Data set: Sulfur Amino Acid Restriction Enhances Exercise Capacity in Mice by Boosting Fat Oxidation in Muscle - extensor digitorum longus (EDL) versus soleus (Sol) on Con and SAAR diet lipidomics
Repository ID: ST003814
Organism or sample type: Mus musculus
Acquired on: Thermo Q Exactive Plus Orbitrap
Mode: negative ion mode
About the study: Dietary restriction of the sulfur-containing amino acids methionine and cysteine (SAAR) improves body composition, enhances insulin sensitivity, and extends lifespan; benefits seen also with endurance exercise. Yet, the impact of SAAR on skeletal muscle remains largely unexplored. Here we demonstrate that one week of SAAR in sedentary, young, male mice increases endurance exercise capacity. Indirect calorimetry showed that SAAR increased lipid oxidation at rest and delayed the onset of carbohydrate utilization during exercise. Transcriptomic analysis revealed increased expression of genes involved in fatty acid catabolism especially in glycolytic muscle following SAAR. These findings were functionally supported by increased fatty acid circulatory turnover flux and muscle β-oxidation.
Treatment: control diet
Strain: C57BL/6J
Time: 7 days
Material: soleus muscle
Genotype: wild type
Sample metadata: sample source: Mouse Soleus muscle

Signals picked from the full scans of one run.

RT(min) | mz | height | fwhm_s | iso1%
17.65 | 780.710 | 1.2e5 | 14 | -
17.65 | 853.713 | 1.1e5 | 18 | -
17.65 | 975.779 | 1.0e5 | 7 | -
17.65 | 323.190 | 9.7e4 | 82 | -
17.65 | 311.150 | 9.4e4 | 35 | -
17.65 | 667.600 | 9.4e4 | 31 | -
17.67 | 832.480 | 7.4e5 | 13 | 52
17.67 | 879.684 | 4.8e5 | 29 | -
17.67 | 842.666 | 3.6e5 | 10 | 40
17.67 | 709.602 | 3.4e5 | 7 | 38
17.67 | 477.468 | 2.5e5 | 13 | 38
17.67 | 742.666 | 1.3e5 | 22 | 73
17.67 | 259.155 | 1.1e5 | 32 | -
17.67 | 988.750 | 9.4e4 | 8 | -
17.70 | 895.724 | 3.4e5 | 14 | 60
17.70 | 917.747 | 1.8e5 | 26 | -
17.70 | 790.632 | 1.3e5 | 96 | -
17.70 | 469.284 | 9.7e4 | 18 | -
17.70 | 407.187 | 9.7e4 | 18 | -
17.72 | 906.705 | 6.0e5 | 28 | -
17.72 | 855.687 | 5.8e5 | 19 | -
17.72 | 711.671 | 5.0e5 | 10 | 28
17.72 | 787.658 | 4.3e5 | 134 | -
17.72 | 754.694 | 3.7e5 | 10 | 42
17.72 | 970.699 | 1.6e5 | 17 | -
17.72 | 969.695 | 1.5e5 | 14 | -
17.72 | 867.709 | 1.1e5 | 14 | -
17.72 | 784.705 | 1.1e5 | 8 | -
17.74 | 993.740 | 5.2e5 | 39 | 68
17.74 | 995.752 | 4.9e5 | 33 | -
17.74 | 377.086 | 3.4e5 | 109 | -
17.74 | 490.302 | 1.2e5 | 109 | -
17.74 | 752.678 | 1.1e5 | 7 | -
17.77 | 680.659 | 3.8e5 | 8 | -
17.77 | 958.781 | 3.0e5 | 7 | -
17.77 | 943.765 | 1.4e5 | 25 | -
17.77 | 201.077 | 1.2e5 | 35 | -
17.77 | 996.712 | 1.1e5 | 21 | 75
17.77 | 204.904 | 1.0e5 | 22 | -
17.79 | 905.700 | 7.5e5 | 22 | -
17.79 | 801.807 | 5.8e5 | 10 | 57
17.79 | 726.563 | 2.5e5 | 13 | -
17.79 | 922.402 | 1.7e5 | 8 | -
17.79 | 404.105 | 1.3e5 | 47 | -
17.79 | 379.083 | 1.2e5 | 68 | -
17.79 | 808.425 | 9.9e4 | 8 | -
17.81 | 825.412 | 8.0e5 | 11 | 45
17.81 | 591.609 | 4.2e5 | 40 | 50
17.81 | 698.625 | 1.7e5 | 7 | -
17.81 | 891.731 | 1.2e5 | 19 | -
17.81 | 315.181 | 1.1e5 | 25 | -
17.81 | 617.625 | 1.0e5 | 13 | -
17.84 | 956.765 | 8.6e5 | 17 | -
17.84 | 798.395 | 3.7e5 | 11 | 35
17.84 | 884.705 | 3.4e5 | 17 | -
17.84 | 918.750 | 1.2e5 | 25 | -
17.84 | 345.156 | 1.0e5 | 46 | -
17.88 | 959.750 | 9.7e5 | 14 | 57
17.88 | 958.742 | 9.2e5 | 13 | -
17.88 | 639.630 | 1.6e5 | 22 | -
17.88 | 339.327 | 1.5e5 | 199 | -
17.88 | 936.707 | 1.4e5 | 13 | 86
17.88 | 825.632 | 1.0e5 | 18 | -
17.88 | 998.726 | 9.4e4 | 33 | -
17.91 | 758.956 | 1.7e5 | 13 | -
17.91 | 945.696 | 1.4e5 | 13 | -
17.91 | 962.725 | 1.3e5 | 8 | -
17.91 | 393.172 | 1.2e5 | 85 | -
17.91 | 240.981 | 9.4e4 | 24 | -
17.93 | 997.767 | 6.2e5 | 43 | 57
17.93 | 856.684 | 5.0e5 | 11 | 72
17.93 | 684.601 | 1.2e5 | 33 | -
17.93 | 740.591 | 1.2e5 | 131 | -
17.93 | 774.675 | 1.0e5 | 7 | -
17.93 | 815.823 | 9.5e4 | 8 | -
17.95 | 934.736 | 9.2e5 | 35 | -
17.95 | 798.721 | 1.7e5 | 11 | 46
17.95 | 972.714 | 1.7e5 | 17 | -
17.95 | 337.311 | 1.4e5 | 191 | -
17.98 | 933.731 | 7.6e5 | 42 | -
17.98 | 991.765 | 2.6e5 | 13 | 70
17.98 | 869.726 | 1.4e5 | 8 | -
17.98 | 244.976 | 1.0e5 | 29 | -
17.98 | 990.765 | 9.4e4 | 8 | -
18.00 | 768.710 | 2.0e5 | 11 | 48
18.02 | 694.673 | 8.4e5 | 10 | 46
18.02 | 996.757 | 3.3e5 | 33 | -
18.02 | 985.771 | 1.2e5 | 11 | -
18.02 | 293.212 | 1.1e5 | 25 | -
18.05 | 873.864 | 2.0e5 | 13 | 65
18.05 | 919.762 | 1.9e5 | 28 | 63
18.05 | 657.597 | 1.1e5 | 22 | -
18.07 | 619.641 | 5.3e5 | 38 | 44
18.07 | 736.682 | 4.6e5 | 10 | 64
18.07 | 913.896 | 1.3e5 | 10 | -
18.07 | 836.456 | 1.1e5 | 7 | -
18.09 | 881.745 | 6.0e5 | 18 | 60
18.09 | 788.661 | 2.5e5 | 150 | -
18.09 | 708.674 | 1.8e5 | 52 | -
18.09 | 939.849 | 1.1e5 | 102 | 61
18.12 | 958.781 | 9.1e5 | 24 | -
18.12 | 832.741 | 3.2e5 | 11 | 62
18.12 | 742.667 | 1.1e5 | 53 | -
18.14 | 924.758 | 3.3e5 | 14 | -
18.14 | 945.780 | 1.9e5 | 21 | 73
18.14 | 723.725 | 1.2e5 | 35 | -
18.14 | 476.338 | 1.1e5 | 96 | -
18.14 | 900.715 | 1.1e5 | 7 | -
18.14 | 893.744 | 9.4e4 | 17 | -
18.16 | 725.670 | 3.2e5 | 134 | -
18.16 | 961.760 | 3.0e5 | 32 | -
18.16 | 808.740 | 1.3e5 | 14 | -
18.19 | 860.513 | 5.0e5 | 13 | 48
18.19 | 981.859 | 3.6e5 | 11 | 62
18.19 | 852.768 | 1.3e5 | 8 | -
18.19 | 774.639 | 1.0e5 | 19 | -
18.21 | 999.785 | 4.2e5 | 19 | -
18.21 | 782.724 | 3.2e5 | 11 | 52
18.23 | 950.774 | 9.3e5 | 19 | 28
18.23 | 479.484 | 8.1e5 | 11 | 37
18.23 | 929.701 | 3.8e5 | 11 | -
18.23 | 738.699 | 3.4e5 | 10 | -
18.23 | 843.854 | 3.2e5 | 13 | 67
18.23 | 858.756 | 2.7e5 | 11 | 58
18.23 | 975.739 | 2.4e5 | 10 | -
18.23 | 981.774 | 1.9e5 | 65 | -
18.23 | 719.617 | 1.1e5 | 70 | -
18.23 | 341.161 | 9.9e4 | 45 | -
18.25 | 926.731 | 5.0e5 | 11 | -
18.25 | 857.702 | 2.3e5 | 17 | 72
18.25 | 928.730 | 2.3e5 | 17 | -
18.25 | 266.151 | 1.9e5 | 134 | -
18.25 | 505.499 | 1.8e5 | 13 | -
18.25 | 974.729 | 1.4e5 | 8 | -
18.25 | 947.710 | 1.2e5 | 7 | -
18.25 | 606.628 | 1.1e5 | 36 | -
18.25 | 723.594 | 1.1e5 | 18 | -
18.25 | 311.151 | 1.0e5 | 38 | -
18.25 | 878.782 | 9.4e4 | 7 | -
18.28 | 953.742 | 7.1e5 | 32 | 51
18.28 | 697.534 | 3.2e5 | 8 | 52
18.28 | 963.775 | 3.1e5 | 18 | -
18.28 | 956.720 | 2.2e5 | 15 | 92
18.28 | 463.284 | 2.1e5 | 71 | -
18.28 | 397.226 | 1.5e5 | 123 | -
18.28 | 987.784 | 1.2e5 | 15 | -
18.30 | 983.792 | 1.3e5 | 10 | -
18.30 | 337.206 | 1.2e5 | 127 | -
18.30 | 256.822 | 1.1e5 | 47 | -
18.30 | 731.612 | 1.1e5 | 25 | -
18.32 | 301.130 | 1.1e5 | 40 | -
18.35 | 853.443 | 7.1e5 | 11 | 45
18.35 | 962.767 | 5.1e5 | 18 | -
18.35 | 826.426 | 4.4e5 | 10 | 31
18.35 | 903.729 | 1.3e5 | 17 | -
18.35 | 625.449 | 1.1e5 | 15 | -
18.35 | 921.777 | 1.0e5 | 7 | -
18.37 | 979.760 | 3.9e5 | 31 | 47
18.37 | 605.624 | 1.9e5 | 45 | -
18.37 | 797.382 | 1.0e5 | 20 | -
18.37 | 776.418 | 1.0e5 | 13 | -
18.39 | 760.297 | 1.9e5 | 29 | 54
18.39 | 751.693 | 1.3e5 | 139 | -
18.39 | 662.913 | 1.1e5 | 56 | -
18.39 | 290.969 | 9.9e4 | 117 | -
18.39 | 780.596 | 9.6e4 | 71 | -
18.42 | 947.794 | 1.6e5 | 13 | 75
18.42 | 758.942 | 1.3e5 | 8 | -
18.44 | 932.719 | 4.5e5 | 29 | -
18.44 | 796.740 | 1.9e5 | 10 | -
18.44 | 681.678 | 1.8e5 | 25 | -
18.44 | 915.912 | 1.5e5 | 11 | -
18.44 | 497.167 | 1.0e5 | 75 | -
18.44 | 667.662 | 1.0e5 | 21 | -
18.46 | 834.756 | 4.0e5 | 10 | 54
18.49 | 752.718 | 1.2e5 | 8 | -
18.49 | 973.813 | 1.1e5 | 10 | -
18.49 | 930.751 | 9.8e4 | 21 | -
18.51 | 493.499 | 8.4e5 | 17 | 46
18.51 | 910.780 | 1.5e5 | 11 | -
18.51 | 989.922 | 1.4e5 | 7 | 76
18.51 | 758.975 | 1.4e5 | 26 | -
18.51 | 995.789 | 1.1e5 | 36 | -
18.51 | 886.736 | 1.0e5 | 6 | -
18.53 | 860.772 | 4.0e5 | 17 | 61
18.53 | 764.713 | 1.3e5 | 8 | -
18.53 | 226.824 | 1.0e5 | 63 | -
18.53 | 590.286 | 9.8e4 | 7 | -
18.56 | 383.144 | 1.3e5 | 54 | -
18.58 | 665.501 | 6.3e5 | 8 | 45
18.58 | 912.752 | 5.3e5 | 11 | 73
18.58 | 885.728 | 2.0e5 | 11 | -
18.58 | 634.660 | 1.5e5 | 40 | -
18.58 | 258.921 | 1.3e5 | 96 | -
18.58 | 982.779 | 9.8e4 | 64 | -
18.60 | 938.766 | 6.3e5 | 15 | 68
18.60 | 836.772 | 2.6e5 | 14 | 56
18.60 | 469.284 | 1.1e5 | 56 | -
18.60 | 841.692 | 1.0e5 | 15 | -
18.63 | 961.807 | 8.4e5 | 15 | 61
